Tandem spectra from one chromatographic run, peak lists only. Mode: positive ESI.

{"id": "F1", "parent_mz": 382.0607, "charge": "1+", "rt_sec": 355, "mz": [162.089, 163.097, 166.187, 195.086, 196.077, 228.049, 260.021, 260.261, 272.075, 382.061], "i": [3, 2, 2, 2, 100, 9, 7, 2, 21, 48]}

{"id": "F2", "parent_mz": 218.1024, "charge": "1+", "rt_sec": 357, "mz": [56.050, 84.044, 102.055, 112.076, 130.050, 130.086, 158.081, 176.092], "i": [17, 100, 5, 4, 29, 8, 8, 2]}

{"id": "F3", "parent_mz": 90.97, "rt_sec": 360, "mz": [53.003, 55.055, 57.987, 59.049, 59.967, 63.023, 65.039, 90.967], "i": [1, 1, 7, 1, 18, 1, 32, 100]}

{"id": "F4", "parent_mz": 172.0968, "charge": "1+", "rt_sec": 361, "mz": [53.039, 55.018, 56.050, 57.034, 73.011, 79.054, 83.013, 83.049, 84.044, 85.065, 93.070, 100.039, 101.023, 111.026, 126.055, 127.039, 130.050, 137.042], "i": [23, 28, 70, 100, 18, 25, 73, 35, 80, 45, 27, 42, 24, 22, 57, 19, 21, 49]}

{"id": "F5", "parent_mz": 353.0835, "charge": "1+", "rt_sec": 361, "mz": [55.018, 58.995, 68.050, 73.028, 74.006, 74.024, 74.990, 76.022, 92.017, 101.060, 102.055, 116.017, 120.011, 120.995, 122.027, 149.027, 162.022, 190.053], "i": [45, 34, 76, 87, 100, 62, 29, 77, 22, 42, 32, 74, 24, 29, 26, 56, 56, 85]}

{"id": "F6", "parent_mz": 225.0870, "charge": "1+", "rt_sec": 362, "mz": [53.039, 65.039, 78.034, 79.054, 80.049, 92.049, 96.044, 106.065, 108.068, 120.068, 123.055, 133.076, 134.084, 137.071, 179.081, 207.077, 207.099, 225.087], "i": [5, 4, 5, 7, 4, 7, 4, 7, 3, 5, 4, 100, 8, 20, 10, 56, 4, 5]}

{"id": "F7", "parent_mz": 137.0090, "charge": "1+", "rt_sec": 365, "mz": [59.967, 74.990, 78.967, 80.946, 90.967, 108.978], "i": [3, 15, 59, 5, 100, 17]}

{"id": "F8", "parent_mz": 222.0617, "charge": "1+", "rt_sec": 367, "mz": [53.039, 55.055, 58.995, 62.990, 67.054, 79.054, 81.070, 85.011, 91.054, 93.070, 95.086, 101.042, 104.983, 121.065, 127.058, 177.040, 187.025, 205.035], "i": [7, 9, 9, 9, 17, 14, 15, 8, 14, 18, 7, 100, 8, 5, 11, 36, 6, 7]}

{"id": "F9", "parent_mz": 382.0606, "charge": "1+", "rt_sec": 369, "mz": [64.885, 64.920, 74.051, 90.915, 120.926, 135.945, 138.077, 148.813, 150.936, 171.099, 192.812, 196.077, 272.075, 382.060], "i": [6, 6, 6, 6, 9, 7, 6, 6, 13, 7, 7, 100, 11, 45]}

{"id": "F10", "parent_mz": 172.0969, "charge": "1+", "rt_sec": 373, "mz": [53.039, 55.018, 55.055, 56.050, 57.034, 83.013, 83.049, 84.045, 85.028, 85.065, 98.060, 99.044, 100.039, 101.023, 113.023, 126.055, 127.076, 155.070], "i": [10, 13, 15, 23, 100, 39, 75, 13, 63, 43, 9, 26, 33, 11, 28, 19, 11, 16]}

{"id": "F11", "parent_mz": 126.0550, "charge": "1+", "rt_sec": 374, "mz": [53.003, 53.039, 54.034, 55.055, 56.050, 57.034, 80.049, 82.029, 82.065, 83.049, 84.044, 85.028, 96.044, 98.060, 108.044, 109.029, 124.039, 126.055], "i": [5, 14, 3, 27, 100, 26, 38, 3, 6, 70, 12, 19, 3, 3, 7, 6, 5, 30]}

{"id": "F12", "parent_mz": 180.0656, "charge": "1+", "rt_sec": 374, "mz": [51.023, 53.039, 77.038, 81.033, 95.049, 105.034], "i": [5, 38, 3, 3, 10, 100]}

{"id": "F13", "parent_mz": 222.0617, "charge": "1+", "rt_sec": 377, "mz": [53.039, 55.055, 58.995, 62.990, 67.054, 79.054, 81.070, 85.011, 91.054, 93.070, 95.086, 101.042, 104.983, 121.065, 127.058, 177.040, 187.025, 205.035], "i": [8, 11, 11, 9, 21, 20, 19, 8, 18, 19, 9, 100, 14, 9, 12, 38, 10, 10]}

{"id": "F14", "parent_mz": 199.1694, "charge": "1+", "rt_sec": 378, "mz": [53.003, 55.055, 57.070, 69.070, 71.049, 83.086, 84.044, 111.117], "i": [14, 20, 3, 100, 3, 4, 5, 32]}

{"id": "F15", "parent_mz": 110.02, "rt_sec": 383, "mz": [53.003, 55.935, 67.042, 67.054, 68.939, 69.070, 71.940, 72.937, 78.967, 80.057, 87.004, 90.948, 101.102, 110.020], "i": [39, 10, 5, 5, 4, 100, 11, 47, 5, 4, 31, 34, 4, 6]}

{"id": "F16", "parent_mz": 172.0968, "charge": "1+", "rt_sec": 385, "mz": [53.039, 55.018, 55.055, 56.050, 57.034, 83.013, 83.049, 85.028, 85.065, 98.060, 99.044, 100.039, 101.023, 113.023, 126.055, 144.066, 155.070, 172.097], "i": [10, 15, 19, 15, 100, 40, 100, 59, 35, 9, 34, 28, 13, 17, 15, 10, 23, 10]}

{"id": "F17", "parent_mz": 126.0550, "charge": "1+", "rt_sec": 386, "mz": [53.003, 53.039, 54.034, 55.018, 55.055, 56.050, 57.034, 80.050, 82.065, 83.049, 84.044, 84.081, 85.028, 96.044, 108.045, 109.029, 124.040, 126.055], "i": [5, 14, 4, 3, 42, 100, 32, 31, 6, 96, 12, 3, 6, 5, 7, 13, 5, 23]}

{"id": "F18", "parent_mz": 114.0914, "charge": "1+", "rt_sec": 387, "mz": [53.003, 55.018, 55.055, 67.054, 68.050, 69.034, 69.070, 72.044, 72.081, 73.065, 79.054, 86.060, 86.096, 91.057, 96.081, 97.065, 104.082, 114.091], "i": [3, 1, 5, 2, 3, 3, 12, 1, 2, 1, 10, 13, 1, 7, 7, 2, 1, 100]}

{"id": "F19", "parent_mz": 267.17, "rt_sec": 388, "mz": [57.070, 67.054, 93.070, 98.984, 101.042, 116.995, 140.011, 177.040, 205.035, 222.062], "i": [4, 2, 2, 100, 11, 6, 2, 5, 3, 3]}

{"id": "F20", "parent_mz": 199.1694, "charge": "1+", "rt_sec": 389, "mz": [53.003, 55.055, 57.070, 69.070, 71.049, 83.086, 111.117], "i": [11, 18, 3, 100, 2, 3, 33]}

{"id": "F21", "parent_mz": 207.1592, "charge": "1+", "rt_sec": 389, "mz": [53.003, 55.055, 57.070, 67.054, 73.065, 81.070, 83.085, 89.060, 91.054, 93.070, 94.073, 101.042, 101.096, 102.045, 107.070, 128.061, 133.086, 162.049], "i": [8, 27, 51, 7, 9, 4, 5, 100, 5, 6, 5, 12, 15, 8, 6, 6, 7, 6]}

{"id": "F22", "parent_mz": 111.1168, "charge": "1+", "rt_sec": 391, "mz": [53.003, 53.039, 55.055, 57.070, 67.054, 69.070, 70.029, 83.085], "i": [19, 3, 32, 4, 4, 100, 13, 3]}

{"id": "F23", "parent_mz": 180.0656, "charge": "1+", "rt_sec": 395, "mz": [51.023, 53.039, 77.039, 81.033, 95.049, 105.034, 152.062], "i": [5, 33, 3, 3, 9, 100, 3]}

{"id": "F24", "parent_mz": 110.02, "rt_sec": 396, "mz": [53.003, 53.051, 55.935, 55.941, 69.070, 71.940, 72.937, 74.998, 87.004, 90.006, 90.948, 99.914], "i": [50, 3, 6, 3, 100, 7, 27, 5, 22, 4, 19, 4]}

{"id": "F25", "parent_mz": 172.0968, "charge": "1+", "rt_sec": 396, "mz": [53.039, 55.018, 55.055, 56.050, 57.034, 83.013, 83.049, 85.029, 85.065, 98.060, 99.044, 100.039, 101.023, 126.055, 127.075, 144.066, 155.070, 172.097], "i": [8, 16, 21, 13, 72, 38, 100, 32, 27, 12, 39, 36, 11, 15, 11, 10, 22, 9]}

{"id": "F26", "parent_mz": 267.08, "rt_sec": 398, "mz": [57.070, 67.054, 81.070, 91.054, 93.070, 98.984, 101.042, 116.995, 177.040, 205.035, 222.062, 267.077], "i": [4, 3, 2, 2, 2, 100, 15, 5, 7, 4, 3, 10]}

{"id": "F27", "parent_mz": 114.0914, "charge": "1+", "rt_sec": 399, "mz": [53.003, 55.018, 55.055, 67.054, 68.050, 69.034, 69.070, 72.081, 73.047, 73.065, 79.054, 86.060, 86.071, 91.057, 96.081, 97.065, 104.082, 114.091], "i": [2, 2, 4, 1, 4, 3, 12, 1, 1, 1, 11, 12, 2, 10, 7, 2, 1, 100]}

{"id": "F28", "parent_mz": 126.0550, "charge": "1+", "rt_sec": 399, "mz": [53.003, 53.039, 55.018, 55.055, 56.050, 57.034, 70.029, 71.013, 80.050, 82.029, 82.065, 83.049, 84.044, 96.044, 109.028, 109.048, 126.055], "i": [5, 9, 3, 35, 61, 25, 3, 5, 10, 3, 2, 100, 2, 3, 11, 2, 12]}

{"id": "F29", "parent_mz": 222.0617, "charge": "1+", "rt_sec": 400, "mz": [53.039, 55.055, 58.995, 62.990, 67.054, 79.054, 81.070, 85.011, 91.054, 93.070, 95.086, 101.042, 104.983, 121.065, 127.058, 177.040, 187.025, 205.035], "i": [9, 8, 11, 11, 20, 18, 19, 8, 18, 22, 8, 100, 14, 9, 13, 44, 9, 9]}

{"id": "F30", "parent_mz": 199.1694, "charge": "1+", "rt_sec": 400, "mz": [53.003, 55.055, 57.070, 69.070, 71.049, 83.086, 111.117], "i": [12, 20, 2, 100, 2, 4, 32]}

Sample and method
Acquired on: Q Exactive
This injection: method: MS/MS fragmentation, positive mode; run type: standard; material: metabolite standard mixture 3 (sugars, organic acids, phosphates, nucleotides)
Project: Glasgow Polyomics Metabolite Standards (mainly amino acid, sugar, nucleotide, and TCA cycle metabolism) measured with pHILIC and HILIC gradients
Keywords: Metabolite Standards, Reference Compounds, Amino acids, Sugars, TCA cycle intermediates, pHILIC
